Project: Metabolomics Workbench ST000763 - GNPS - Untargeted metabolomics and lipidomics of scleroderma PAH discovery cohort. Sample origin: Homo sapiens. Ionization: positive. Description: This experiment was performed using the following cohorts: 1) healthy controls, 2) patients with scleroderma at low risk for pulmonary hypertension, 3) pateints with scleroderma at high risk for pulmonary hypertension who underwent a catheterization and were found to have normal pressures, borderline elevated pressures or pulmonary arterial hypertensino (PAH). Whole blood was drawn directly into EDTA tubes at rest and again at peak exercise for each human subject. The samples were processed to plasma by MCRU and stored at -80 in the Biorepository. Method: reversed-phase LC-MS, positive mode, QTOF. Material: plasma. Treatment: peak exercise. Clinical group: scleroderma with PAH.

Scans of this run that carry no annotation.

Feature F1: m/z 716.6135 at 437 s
```
1) (100.1139, 161)
2) (321.2082, 58)
3) (339.2924, 178)
4) (378.2738, 193)
5) (575.4959, 93)
6) (575.5161, 129)
7) (601.5260, 55)
8) (609.2529, 181)
9) (699.4980, 52)
10) (716.6191, 1000)
```

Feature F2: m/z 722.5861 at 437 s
```
1) (579.5365, 117)
2) (580.5399, 168)
3) (581.5422, 1000)
```

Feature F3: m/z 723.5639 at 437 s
```
1) (579.5335, 16)
2) (580.5394, 269)
3) (581.5421, 222)
4) (582.5452, 1000)
5) (723.5643, 854)
```

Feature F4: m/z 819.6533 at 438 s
```
1) (184.0737, 103)
2) (579.5328, 983)
3) (614.5560, 65)
4) (636.5399, 212)
5) (720.5522, 898)
6) (759.5057, 436)
7) (760.5330, 1000)
8) (761.5902, 523)
9) (761.6500, 41)
10) (811.6649, 48)
```

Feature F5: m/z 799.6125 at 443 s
```
1) (184.0732, 999)
2) (185.0753, 87)
3) (186.0783, 30)
4) (605.5525, 31)
5) (627.5306, 73)
6) (658.5748, 42)
7) (751.5252, 117)
8) (781.6536, 28)
9) (788.6139, 1000)
10) (789.6194, 63)
```

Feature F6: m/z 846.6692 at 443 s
```
1) (184.0734, 100)
2) (788.6151, 1000)
3) (846.6649, 278)
```

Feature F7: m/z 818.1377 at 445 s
```
1) (184.0725, 791)
2) (634.6082, 226)
3) (758.5007, 313)
4) (759.5359, 984)
5) (760.5823, 1000)
6) (761.6149, 294)
7) (788.5931, 283)
8) (812.6219, 219)
9) (813.6319, 211)
10) (814.6474, 256)
```

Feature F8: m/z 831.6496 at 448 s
```
1) (184.0734, 1000)
2) (773.6490, 923)
3) (813.6818, 29)
```

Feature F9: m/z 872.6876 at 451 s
```
1) (184.0728, 119)
2) (813.5733, 23)
3) (814.6330, 1000)
```

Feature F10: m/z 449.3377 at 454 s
```
1) (59.0631, 561)
2) (162.9510, 48)
3) (222.0188, 70)
4) (262.2535, 46)
5) (350.1794, 26)
6) (350.3356, 70)
7) (410.3083, 93)
8) (419.3156, 679)
9) (419.8293, 67)
10) (449.3396, 1000)
```

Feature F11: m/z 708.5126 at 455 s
```
1) (383.1390, 7)
2) (439.2035, 22)
3) (495.2658, 132)
4) (551.3277, 193)
5) (607.3915, 302)
6) (663.4539, 643)
7) (667.2345, 30)
8) (708.5119, 1000)
```

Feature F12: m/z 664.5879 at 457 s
```
1) (282.2797, 24)
2) (299.3058, 15)
3) (310.3087, 22)
4) (327.3385, 19)
5) (495.2680, 14)
6) (496.2731, 25)
7) (552.3273, 31)
8) (565.5657, 258)
9) (608.3947, 49)
10) (664.5884, 1000)
```

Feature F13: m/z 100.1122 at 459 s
```
1) (53.0421, 47)
2) (55.0580, 1000)
3) (83.0882, 799)
4) (100.1146, 740)
```

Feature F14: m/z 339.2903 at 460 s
```
1) (84.0804, 88)
2) (100.1104, 65)
3) (102.1307, 79)
4) (114.9637, 47)
5) (127.0881, 46)
6) (159.0034, 82)
7) (219.0137, 65)
8) (238.1526, 76)
9) (256.1302, 105)
10) (339.2896, 1000)
```

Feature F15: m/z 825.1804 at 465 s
```
1) (184.0733, 597)
2) (652.6021, 157)
3) (766.5638, 100)
4) (776.5917, 281)
5) (777.5977, 165)
6) (813.6863, 1000)
7) (814.6830, 863)
8) (819.6504, 169)
9) (820.1550, 148)
10) (825.1697, 853)
```

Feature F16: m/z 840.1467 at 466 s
```
1) (184.0719, 162)
2) (525.3325, 59)
3) (612.5902, 35)
4) (630.6146, 35)
5) (652.5985, 119)
6) (780.6186, 32)
7) (782.5684, 88)
8) (810.1595, 43)
9) (835.6599, 93)
10) (840.1437, 1000)
```

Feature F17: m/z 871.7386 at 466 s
```
1) (184.0731, 141)
2) (813.6132, 10)
3) (813.6846, 1000)
4) (871.7362, 182)
```

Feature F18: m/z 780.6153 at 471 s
```
1) (361.2725, 1000)
2) (389.3046, 152)
3) (392.2903, 74)
4) (420.3227, 683)
5) (484.2805, 94)
6) (575.5082, 73)
7) (597.4856, 208)
8) (639.5687, 392)
9) (721.4777, 286)
10) (762.5775, 60)
```

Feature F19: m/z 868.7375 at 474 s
```
1) (184.0713, 181)
2) (792.6786, 129)
3) (810.6012, 1000)
4) (810.6687, 81)
5) (812.6198, 52)
6) (824.7020, 43)
7) (835.6575, 73)
8) (838.6295, 119)
9) (850.6537, 38)
10) (868.7349, 790)
```

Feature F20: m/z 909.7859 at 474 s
```
1) (184.0724, 67)
2) (264.2687, 26)
3) (612.6100, 23)
4) (630.6207, 114)
5) (792.6703, 196)
6) (810.5969, 22)
7) (810.6773, 132)
8) (850.6470, 26)
9) (850.6774, 52)
10) (851.6699, 1000)
```

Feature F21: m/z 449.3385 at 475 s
```
1) (59.0630, 535)
2) (100.1187, 10)
3) (162.9455, 13)
4) (350.3377, 68)
5) (366.2172, 27)
6) (419.3231, 152)
7) (419.8214, 57)
8) (449.3374, 1000)
```

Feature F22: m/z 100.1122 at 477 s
```
1) (53.0406, 43)
2) (55.0573, 1000)
3) (83.0871, 824)
4) (100.1137, 758)
```

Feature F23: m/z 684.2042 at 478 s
```
1) (147.0661, 14)
2) (207.0330, 27)
3) (221.0839, 46)
4) (267.0002, 24)
5) (281.0509, 34)
6) (341.0185, 175)
7) (355.0701, 123)
8) (400.9852, 19)
9) (429.0891, 286)
10) (684.2034, 1000)
```

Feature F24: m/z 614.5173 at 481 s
```
1) (100.1138, 220)
2) (313.2760, 24)
3) (314.2792, 34)
4) (340.2910, 44)
5) (429.2241, 25)
6) (563.3477, 57)
7) (579.5266, 332)
8) (597.3821, 31)
9) (597.5332, 23)
10) (614.5176, 1000)
```

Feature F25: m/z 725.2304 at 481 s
```
1) (59.0614, 43)
2) (643.5290, 1000)
3) (666.4872, 162)
4) (725.2407, 328)
```

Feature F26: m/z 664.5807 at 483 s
```
1) (337.2672, 44)
2) (339.2898, 363)
3) (365.3061, 381)
4) (367.3203, 69)
5) (565.5654, 93)
6) (608.4023, 50)
7) (629.5454, 887)
8) (646.5465, 36)
9) (647.5589, 230)
10) (664.5851, 1000)
```

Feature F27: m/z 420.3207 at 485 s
```
1) (162.9460, 112)
2) (184.0728, 37)
3) (222.0186, 38)
4) (264.2651, 89)
5) (325.0431, 195)
6) (337.1796, 94)
7) (355.0938, 44)
8) (403.2350, 71)
9) (411.3160, 160)
10) (420.3199, 1000)
```

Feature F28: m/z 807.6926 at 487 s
```
1) (184.0731, 24)
2) (624.5007, 13)
3) (624.5405, 8)
4) (624.5755, 23)
5) (624.6263, 47)
6) (748.4762, 12)
7) (748.5057, 13)
8) (748.5552, 29)
9) (748.6176, 153)
10) (807.6838, 1000)
```

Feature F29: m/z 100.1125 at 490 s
```
1) (53.0410, 45)
2) (55.0575, 1000)
3) (58.0667, 11)
4) (83.0875, 838)
5) (100.1142, 723)
```

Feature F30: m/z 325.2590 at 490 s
```
1) (88.1128, 1000)
2) (100.1144, 181)
3) (180.1756, 208)
4) (182.0613, 140)
5) (208.1655, 361)
6) (223.1058, 142)
7) (238.1501, 200)
8) (242.1859, 255)
9) (283.1855, 296)
10) (325.2604, 804)
```

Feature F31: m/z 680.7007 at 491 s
```
1) (59.0635, 72)
2) (88.1126, 40)
3) (495.2664, 174)
4) (551.3303, 225)
5) (593.5858, 39)
6) (593.6029, 51)
7) (607.3912, 263)
8) (617.6028, 71)
9) (635.6240, 33)
10) (663.4538, 1000)
```

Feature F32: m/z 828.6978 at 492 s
```
1) (184.0730, 152)
2) (185.0768, 19)
3) (264.2683, 20)
4) (369.3507, 11)
5) (618.6154, 12)
6) (630.6190, 64)
7) (632.6342, 10)
8) (648.6288, 86)
9) (810.6854, 240)
10) (828.7006, 1000)
```

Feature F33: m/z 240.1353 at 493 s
```
1) (84.0819, 69)
2) (85.0419, 169)
3) (127.0860, 527)
4) (149.0201, 46)
5) (153.1021, 35)
6) (180.9796, 41)
7) (198.0869, 156)
8) (198.1232, 69)
9) (223.1521, 39)
10) (240.1364, 1000)
```

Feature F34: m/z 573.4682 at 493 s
```
1) (59.0631, 228)
2) (88.1148, 11)
3) (522.3036, 13)
4) (556.4109, 37)
5) (573.4685, 1000)
```

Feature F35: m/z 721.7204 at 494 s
```
1) (88.1129, 152)
2) (100.1147, 74)
3) (184.0725, 97)
4) (580.5352, 924)
5) (604.5991, 183)
6) (616.5988, 167)
7) (616.6271, 68)
8) (622.6100, 404)
9) (634.6119, 98)
10) (721.7155, 1000)
```

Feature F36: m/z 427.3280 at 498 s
```
1) (100.1129, 20)
2) (162.9464, 107)
3) (184.0726, 21)
4) (185.1216, 15)
5) (222.0209, 41)
6) (264.2682, 62)
7) (308.2124, 16)
8) (406.3368, 13)
9) (418.3214, 195)
10) (427.3274, 1000)
```

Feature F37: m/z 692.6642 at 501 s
```
1) (59.0644, 44)
2) (100.1128, 21)
3) (262.2561, 24)
4) (327.3392, 21)
5) (577.5201, 64)
6) (593.5632, 25)
7) (593.5989, 172)
8) (674.6139, 23)
9) (675.5399, 69)
10) (692.6684, 1000)
```

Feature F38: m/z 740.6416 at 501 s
```
1) (59.0638, 36)
2) (282.2823, 35)
3) (361.2744, 25)
4) (467.3720, 445)
5) (495.3835, 27)
6) (551.5013, 190)
7) (557.5020, 48)
8) (681.4966, 62)
9) (738.2869, 26)
10) (740.6427, 1000)
```

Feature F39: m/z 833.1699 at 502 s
```
1) (184.0768, 31)
2) (649.5043, 58)
3) (760.5747, 38)
4) (772.5851, 101)
5) (774.5253, 152)
6) (774.6147, 89)
7) (823.6567, 26)
8) (828.5693, 52)
9) (828.7237, 52)
10) (833.1605, 1000)
```

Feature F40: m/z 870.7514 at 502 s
```
1) (184.0727, 428)
2) (264.2659, 212)
3) (670.6022, 288)
4) (783.5753, 635)
5) (794.6601, 221)
6) (794.6957, 290)
7) (812.6140, 1000)
8) (834.6750, 317)
9) (837.6447, 166)
10) (838.6868, 225)
```

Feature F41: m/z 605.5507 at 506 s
```
1) (236.2372, 429)
2) (237.2432, 299)
3) (252.2706, 105)
4) (264.2684, 1000)
5) (265.2721, 968)
6) (279.1156, 122)
7) (282.2768, 163)
8) (283.2840, 149)
9) (575.5921, 158)
10) (587.5942, 553)
```

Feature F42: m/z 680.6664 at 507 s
```
1) (59.0631, 112)
2) (407.3117, 10)
3) (495.2692, 25)
4) (551.3310, 26)
5) (575.5045, 12)
6) (604.6047, 31)
7) (607.3890, 31)
8) (622.6016, 10)
9) (663.4566, 127)
10) (680.6678, 1000)
```

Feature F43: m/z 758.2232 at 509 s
```
1) (147.0647, 16)
2) (184.0739, 46)
3) (221.0846, 27)
4) (281.0515, 132)
5) (341.0177, 64)
6) (355.0686, 47)
7) (415.0371, 46)
8) (429.0892, 78)
9) (503.1086, 110)
10) (758.2223, 1000)
```

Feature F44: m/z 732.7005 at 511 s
```
1) (59.0632, 23)
2) (184.0734, 118)
3) (266.2839, 45)
4) (267.2863, 27)
5) (284.2936, 16)
6) (614.6305, 24)
7) (615.6221, 149)
8) (631.6154, 47)
9) (632.6336, 125)
10) (633.6368, 1000)
```

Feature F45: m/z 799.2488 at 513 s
```
1) (59.0632, 79)
2) (184.0738, 404)
3) (391.2839, 130)
4) (392.2881, 102)
5) (670.6249, 52)
6) (737.4498, 109)
7) (760.5762, 47)
8) (781.5413, 48)
9) (782.5829, 40)
10) (799.2505, 1000)
```

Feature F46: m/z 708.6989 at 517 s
```
1) (59.0625, 82)
2) (88.1133, 32)
3) (593.5485, 41)
4) (607.3853, 44)
5) (631.5333, 33)
6) (645.6353, 139)
7) (663.4542, 112)
8) (663.6614, 71)
9) (691.4854, 29)
10) (708.6959, 1000)
```

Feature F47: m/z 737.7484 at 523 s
```
1) (59.0631, 351)
2) (88.1128, 142)
3) (432.2851, 116)
4) (579.5349, 353)
5) (620.6338, 468)
6) (632.6301, 149)
7) (638.6419, 952)
8) (684.5706, 96)
9) (702.5783, 435)
10) (737.7476, 1000)
```

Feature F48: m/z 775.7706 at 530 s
```
1) (184.0742, 40)
2) (264.2687, 58)
3) (292.2993, 99)
4) (640.6423, 69)
5) (658.6481, 1000)
6) (673.6279, 47)
7) (674.6290, 77)
8) (676.6628, 311)
9) (715.4577, 181)
10) (775.7678, 415)
```

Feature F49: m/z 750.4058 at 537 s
```
1) (88.1127, 26)
2) (693.3569, 14)
3) (709.3818, 1000)
4) (750.4081, 191)
```

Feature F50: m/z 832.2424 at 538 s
```
1) (184.0730, 34)
2) (221.0847, 38)
3) (281.0520, 69)
4) (341.0139, 20)
5) (355.0713, 219)
6) (415.0336, 25)
7) (503.1005, 29)
8) (649.5193, 39)
9) (773.5125, 46)
10) (832.2406, 1000)
```

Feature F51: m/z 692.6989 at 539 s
```
1) (59.0636, 62)
2) (347.1805, 233)
3) (348.1824, 173)
4) (403.2383, 151)
5) (404.2452, 185)
6) (459.3032, 85)
7) (460.3050, 164)
8) (577.5197, 76)
9) (657.6113, 36)
10) (692.6999, 1000)
```

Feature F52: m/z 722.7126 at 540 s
```
1) (59.0634, 86)
2) (88.1127, 11)
3) (579.5337, 18)
4) (581.5480, 11)
5) (607.5644, 39)
6) (623.6523, 40)
7) (635.6685, 7)
8) (646.6548, 21)
9) (704.6920, 16)
10) (722.7142, 1000)
```

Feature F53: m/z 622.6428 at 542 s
```
1) (268.3002, 157)
2) (282.3181, 22)
3) (286.3125, 29)
4) (340.3584, 7)
5) (354.3744, 61)
6) (548.5897, 11)
7) (604.6385, 257)
8) (605.6003, 9)
9) (605.6217, 20)
10) (622.6519, 1000)
```

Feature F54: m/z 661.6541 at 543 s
```
1) (293.1986, 19)
2) (293.2147, 38)
3) (346.3381, 70)
4) (360.3503, 43)
5) (369.3570, 25)
6) (562.3927, 35)
7) (626.6126, 1000)
8) (626.6636, 25)
9) (644.6172, 33)
10) (661.6454, 375)
```

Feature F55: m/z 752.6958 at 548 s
```
1) (88.0772, 173)
2) (88.1136, 1000)
3) (361.2681, 110)
4) (392.2905, 110)
5) (611.5398, 89)
6) (653.6691, 90)
7) (665.5727, 107)
8) (711.3766, 119)
9) (717.5892, 113)
10) (735.5250, 158)
```

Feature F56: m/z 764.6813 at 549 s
```
1) (100.1130, 115)
2) (343.2605, 33)
3) (369.3515, 21)
4) (579.5368, 118)
5) (679.6158, 21)
6) (681.6205, 25)
7) (682.6293, 225)
8) (702.6044, 143)
9) (746.6857, 21)
10) (764.6895, 1000)
```

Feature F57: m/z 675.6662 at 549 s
```
1) (360.3512, 416)
2) (638.5875, 43)
3) (640.6271, 1000)
4) (641.6891, 73)
5) (642.0895, 94)
6) (642.2937, 137)
7) (642.4783, 84)
8) (642.6671, 211)
9) (658.6383, 82)
10) (675.6646, 98)
```

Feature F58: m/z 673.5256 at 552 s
```
1) (358.3398, 126)
2) (369.3532, 17)
3) (638.6149, 1000)
4) (656.6236, 22)
5) (673.5196, 25)
```

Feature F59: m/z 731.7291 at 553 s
```
1) (74.0982, 213)
2) (184.0732, 98)
3) (264.2780, 7)
4) (265.2736, 11)
5) (475.4638, 7)
6) (629.5691, 10)
7) (671.4344, 12)
8) (671.5945, 13)
9) (671.6612, 13)
10) (731.7277, 1000)
```

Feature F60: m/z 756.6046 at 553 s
```
1) (100.1127, 50)
2) (184.0763, 8)
3) (337.2408, 146)
4) (397.2931, 17)
5) (416.3084, 8)
6) (636.5386, 10)
7) (696.5890, 271)
8) (756.6082, 1000)
```

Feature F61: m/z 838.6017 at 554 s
```
1) (184.0728, 50)
2) (419.2454, 87)
3) (577.5234, 48)
4) (761.5037, 272)
5) (773.5417, 190)
6) (778.5870, 1000)
7) (779.6115, 97)
8) (780.5463, 52)
9) (791.5488, 172)
10) (821.5956, 35)
```

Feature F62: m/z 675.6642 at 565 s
```
1) (360.3505, 154)
2) (640.6282, 1000)
3) (658.6376, 27)
4) (675.6643, 135)
```

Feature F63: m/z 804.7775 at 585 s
```
1) (505.4225, 288)
2) (507.4391, 231)
3) (522.5209, 103)
4) (531.4391, 244)
5) (533.4546, 100)
6) (547.4720, 103)
7) (575.5019, 1000)
8) (589.5201, 61)
9) (603.5314, 442)
10) (786.7637, 99)
```

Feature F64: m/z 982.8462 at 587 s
```
1) (88.1133, 37)
2) (100.1130, 12)
3) (446.3743, 7)
4) (657.5058, 6)
5) (897.6973, 18)
6) (899.7061, 7)
7) (900.7094, 240)
8) (924.7147, 26)
9) (965.7341, 45)
10) (982.8392, 1000)
```

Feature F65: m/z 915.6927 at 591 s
```
1) (88.1129, 1000)
2) (89.1160, 99)
3) (600.5045, 72)
4) (601.5186, 171)
5) (602.5224, 290)
6) (604.5432, 107)
7) (870.7272, 70)
8) (898.7636, 88)
9) (900.7220, 68)
10) (915.6849, 931)
```

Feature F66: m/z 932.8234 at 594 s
```
1) (88.1129, 43)
2) (587.5021, 85)
3) (610.5884, 33)
4) (635.5066, 30)
5) (659.5535, 26)
6) (849.6948, 48)
7) (850.6958, 1000)
8) (914.8373, 196)
9) (915.7491, 75)
10) (926.7208, 30)
```

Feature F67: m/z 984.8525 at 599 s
```
1) (88.1131, 34)
2) (132.1388, 13)
3) (622.4998, 14)
4) (669.5535, 11)
5) (899.6977, 30)
6) (901.7181, 53)
7) (902.7283, 1000)
8) (926.7228, 81)
9) (984.8521, 974)
```

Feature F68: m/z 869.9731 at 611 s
```
1) (113.0989, 290)
2) (551.4877, 240)
3) (551.5060, 80)
4) (570.5641, 406)
5) (577.5252, 245)
6) (587.6087, 248)
7) (588.6082, 83)
8) (589.6068, 331)
9) (782.5637, 1000)
10) (839.7254, 888)
```

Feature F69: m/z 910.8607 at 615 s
```
1) (563.5030, 383)
2) (589.5184, 1000)
3) (591.5382, 121)
4) (611.5028, 114)
5) (613.5200, 245)
6) (623.5036, 236)
7) (630.6176, 306)
8) (828.7120, 599)
9) (892.8446, 472)
10) (893.7576, 483)
```

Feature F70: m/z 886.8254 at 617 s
```
1) (575.5024, 151)
2) (587.5029, 432)
3) (589.5182, 1000)
4) (591.5335, 119)
5) (599.5028, 566)
6) (601.5185, 401)
7) (603.5336, 62)
8) (613.5193, 177)
9) (868.8503, 102)
10) (869.7592, 550)
```

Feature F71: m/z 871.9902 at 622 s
```
1) (572.5695, 599)
2) (573.4830, 1000)
3) (574.4921, 478)
4) (574.5043, 801)
5) (598.4976, 545)
6) (598.5898, 658)
7) (600.5128, 443)
8) (854.7160, 570)
9) (854.7555, 787)
10) (854.8290, 759)
```

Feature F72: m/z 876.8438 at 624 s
```
1) (575.5023, 297)
2) (576.5070, 796)
3) (577.5119, 997)
4) (578.5221, 795)
5) (579.5253, 843)
6) (601.5197, 233)
7) (602.5227, 844)
8) (603.5262, 1000)
9) (605.5414, 120)
10) (859.7656, 314)
```

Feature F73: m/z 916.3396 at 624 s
```
1) (610.8705, 48)
2) (611.8785, 465)
3) (612.8854, 421)
4) (613.8910, 192)
5) (614.8951, 20)
6) (916.3381, 1000)
```

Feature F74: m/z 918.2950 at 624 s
```
1) (611.8818, 11)
2) (612.8840, 155)
3) (613.8900, 1000)
4) (614.8954, 188)
```

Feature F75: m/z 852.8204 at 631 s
```
1) (550.4915, 29)
2) (551.5034, 228)
3) (552.5073, 545)
4) (553.5112, 607)
5) (577.5197, 264)
6) (578.5228, 714)
7) (579.5261, 1000)
8) (580.5399, 19)
9) (581.5380, 20)
10) (835.7681, 36)
```

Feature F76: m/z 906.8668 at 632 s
```
1) (74.0991, 26)
2) (603.5363, 65)
3) (604.5372, 345)
4) (605.5414, 779)
5) (606.5444, 1000)
6) (607.5486, 625)
7) (608.5613, 32)
8) (632.5595, 27)
9) (633.5588, 23)
10) (889.8036, 104)
```

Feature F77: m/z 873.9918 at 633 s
```
1) (573.4921, 139)
2) (574.4926, 162)
3) (575.5055, 617)
4) (576.5045, 1000)
5) (599.5058, 346)
6) (600.5082, 546)
7) (601.5269, 129)
8) (838.7504, 120)
9) (856.7270, 127)
10) (856.7551, 232)
```

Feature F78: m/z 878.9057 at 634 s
```
1) (576.5065, 294)
2) (577.5147, 642)
3) (578.5212, 972)
4) (579.5242, 1000)
5) (580.5375, 290)
6) (581.5408, 311)
7) (603.5346, 285)
8) (604.5376, 806)
9) (605.5405, 906)
10) (861.7814, 114)
```

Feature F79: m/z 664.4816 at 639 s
```
1) (161.1265, 56)
2) (367.3261, 85)
3) (369.3504, 1000)
4) (377.2604, 38)
5) (552.3340, 87)
6) (583.2621, 48)
7) (608.3980, 97)
8) (629.5214, 37)
9) (629.5434, 194)
10) (647.5430, 106)
```

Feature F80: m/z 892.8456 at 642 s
```
1) (577.5187, 343)
2) (578.5229, 416)
3) (579.5262, 483)
4) (591.5320, 342)
5) (592.5386, 713)
6) (593.5449, 1000)
7) (618.5560, 417)
8) (619.5573, 808)
9) (827.6636, 384)
10) (857.7083, 422)
```

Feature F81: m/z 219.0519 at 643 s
```
1) (54.9890, 82)
2) (71.9508, 14)
3) (71.9586, 18)
4) (98.9762, 1000)
5) (105.0717, 25)
6) (119.0861, 12)
7) (158.0142, 67)
8) (159.0000, 87)
9) (159.0326, 440)
10) (203.1566, 31)
```

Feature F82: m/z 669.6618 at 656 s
```
1) (135.1162, 15)
2) (147.1179, 19)
3) (161.1322, 24)
4) (175.1472, 13)
5) (243.2107, 16)
6) (244.2132, 11)
7) (259.2408, 11)
8) (369.3519, 691)
9) (370.3553, 1000)
10) (371.3595, 16)
```

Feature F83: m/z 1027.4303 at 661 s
```
1) (225.1970, 14)
2) (616.9257, 22)
3) (633.9261, 135)
4) (634.9352, 1000)
5) (635.9366, 135)
6) (760.0188, 148)
7) (761.0246, 10)
8) (902.3453, 18)
9) (1027.4282, 993)
```

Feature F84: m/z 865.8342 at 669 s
```
1) (564.5452, 174)
2) (565.5583, 315)
3) (566.5585, 731)
4) (577.5181, 145)
5) (578.5244, 229)
6) (591.5668, 500)
7) (592.5726, 1000)
8) (764.6061, 84)
9) (805.5888, 337)
10) (848.8117, 262)
```

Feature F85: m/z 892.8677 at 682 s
```
1) (577.5191, 104)
2) (591.5709, 119)
3) (593.5866, 503)
4) (619.6032, 612)
5) (647.6346, 64)
6) (827.6623, 197)
7) (857.7101, 231)
8) (875.7132, 63)
9) (875.8442, 111)
10) (892.8618, 1000)
```

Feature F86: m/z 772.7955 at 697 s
```
1) (111.1162, 19)
2) (125.1328, 19)
3) (279.2314, 32)
4) (298.2743, 31)
5) (475.5241, 358)
6) (492.5505, 56)
7) (571.6164, 32)
8) (643.6367, 32)
9) (755.7621, 756)
10) (772.7895, 1000)
```

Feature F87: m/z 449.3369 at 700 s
```
1) (59.0631, 427)
2) (88.1134, 15)
3) (350.3425, 47)
4) (362.2288, 12)
5) (366.1820, 13)
6) (366.2433, 11)
7) (389.1662, 10)
8) (407.1983, 13)
9) (432.3125, 10)
10) (449.3408, 1000)
```

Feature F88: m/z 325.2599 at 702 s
```
1) (84.0821, 78)
2) (88.1132, 1000)
3) (127.0871, 64)
4) (196.1446, 62)
5) (223.1080, 119)
6) (238.1565, 191)
7) (242.1864, 113)
8) (264.9884, 128)
9) (283.1678, 83)
10) (325.2618, 799)
```

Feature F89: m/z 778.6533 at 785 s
```
1) (116.1442, 67)
2) (221.0483, 140)
3) (461.2962, 44)
4) (473.3305, 219)
5) (713.5774, 29)
6) (725.6100, 81)
7) (743.6219, 792)
8) (760.6459, 28)
9) (761.6328, 94)
10) (778.6591, 1000)
```

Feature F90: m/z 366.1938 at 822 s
```
1) (84.0825, 15)
2) (88.1131, 506)
3) (201.0453, 109)
4) (223.1065, 50)
5) (263.0184, 22)
6) (279.0935, 1000)
7) (282.1837, 32)
8) (324.1940, 29)
9) (331.2521, 22)
10) (366.1989, 388)
```

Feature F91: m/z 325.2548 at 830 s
```
1) (88.1132, 1000)
2) (127.0866, 73)
3) (196.1448, 67)
4) (208.1716, 69)
5) (223.1077, 108)
6) (238.1548, 172)
7) (242.1866, 135)
8) (264.9884, 130)
9) (283.1399, 69)
10) (283.1692, 106)
```

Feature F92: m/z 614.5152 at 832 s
```
1) (100.1130, 189)
2) (266.9998, 24)
3) (281.0149, 60)
4) (295.0322, 26)
5) (551.3042, 20)
6) (563.3456, 90)
7) (579.3737, 108)
8) (597.3840, 35)
9) (597.4645, 26)
10) (614.5143, 1000)
```

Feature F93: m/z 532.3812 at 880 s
```
1) (55.0205, 25)
2) (89.0063, 20)
3) (115.0213, 32)
4) (143.0161, 267)
5) (161.0253, 26)
6) (329.2154, 352)
7) (347.2263, 25)
8) (515.3574, 30)
9) (515.4113, 1000)
10) (532.3837, 180)
```

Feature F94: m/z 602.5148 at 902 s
```
1) (88.0772, 39)
2) (88.1131, 345)
3) (525.2209, 19)
4) (555.2634, 16)
5) (602.5176, 1000)
```

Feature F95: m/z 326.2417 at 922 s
```
1) (88.1134, 1000)
2) (89.1169, 57)
3) (127.0850, 47)
4) (181.0154, 60)
5) (239.1475, 130)
6) (265.9585, 57)
7) (265.9911, 56)
8) (284.1672, 43)
9) (309.2271, 198)
10) (326.2462, 936)
```

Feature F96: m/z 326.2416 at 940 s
```
1) (88.1133, 1000)
2) (89.1159, 59)
3) (127.0859, 45)
4) (181.0140, 81)
5) (239.1469, 156)
6) (265.9539, 41)
7) (265.9896, 107)
8) (266.1462, 66)
9) (309.2280, 203)
10) (309.2690, 43)
```

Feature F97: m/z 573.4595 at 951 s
```
1) (59.0633, 189)
2) (453.1823, 11)
3) (455.2217, 32)
4) (513.1730, 35)
5) (573.4651, 1000)
```

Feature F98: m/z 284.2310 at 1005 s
```
1) (88.1130, 1000)
2) (114.9608, 68)
3) (127.0866, 61)
4) (197.1288, 82)
5) (199.1795, 116)
6) (225.1225, 62)
7) (239.1431, 104)
8) (242.1519, 69)
9) (267.1430, 124)
10) (284.2320, 679)
```

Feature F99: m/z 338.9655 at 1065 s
```
1) (98.9772, 124)
2) (102.1293, 116)
3) (158.9979, 163)
4) (219.0179, 93)
5) (256.1273, 105)
6) (256.9645, 669)
7) (278.9037, 256)
8) (278.9494, 112)
9) (280.9650, 88)
10) (338.9676, 1000)
```

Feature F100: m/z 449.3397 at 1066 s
```
1) (59.0633, 514)
2) (301.0122, 11)
3) (345.0272, 10)
4) (350.3390, 20)
5) (361.0266, 16)
6) (366.2191, 12)
7) (389.0197, 16)
8) (389.1697, 12)
9) (405.0367, 14)
10) (449.3375, 1000)
```

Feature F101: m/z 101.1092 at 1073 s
```
1) (53.0407, 11)
2) (55.0564, 95)
3) (56.0618, 201)
4) (59.0630, 291)
5) (60.0453, 12)
6) (83.0875, 47)
7) (84.0910, 282)
8) (101.1117, 1000)
```

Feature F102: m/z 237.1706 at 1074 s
```
1) (88.1133, 1000)
2) (98.9743, 291)
3) (136.0495, 186)
4) (150.0496, 82)
5) (158.9927, 95)
6) (159.0338, 169)
7) (195.0853, 105)
8) (195.1214, 246)
9) (196.1052, 94)
10) (237.1721, 693)
```

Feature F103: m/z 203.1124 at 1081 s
```
1) (82.9990, 1000)
2) (98.9762, 53)
3) (101.0084, 871)
4) (143.0192, 349)
5) (143.0555, 901)
6) (144.0548, 50)
7) (161.0660, 138)
8) (186.1121, 63)
9) (188.1369, 54)
10) (203.1138, 263)
```

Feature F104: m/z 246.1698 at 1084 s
```
1) (59.0627, 183)
2) (83.0871, 200)
3) (84.9961, 151)
4) (111.0457, 123)
5) (126.0199, 123)
6) (186.0814, 150)
7) (211.1298, 412)
8) (211.1702, 140)
9) (229.1414, 1000)
10) (246.1705, 352)
```

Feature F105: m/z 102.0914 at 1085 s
```
1) (57.0748, 14)
2) (58.0687, 124)
3) (59.0633, 10)
4) (60.0480, 1000)
5) (60.0837, 183)
6) (72.0835, 22)
7) (74.0985, 88)
8) (84.0837, 34)
9) (102.0940, 980)
```

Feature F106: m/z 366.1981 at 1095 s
```
1) (88.1135, 359)
2) (100.1133, 69)
3) (127.0882, 65)
4) (181.0598, 103)
5) (201.0433, 113)
6) (223.1063, 159)
7) (279.0930, 1000)
8) (282.1874, 72)
9) (324.1932, 125)
10) (366.2000, 555)
```

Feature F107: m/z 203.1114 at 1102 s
```
1) (83.0000, 1000)
2) (101.0087, 651)
3) (101.9509, 95)
4) (102.0937, 75)
5) (143.0188, 259)
6) (143.0322, 130)
7) (143.0550, 945)
8) (161.9733, 82)
9) (185.0351, 160)
10) (203.1133, 251)
```
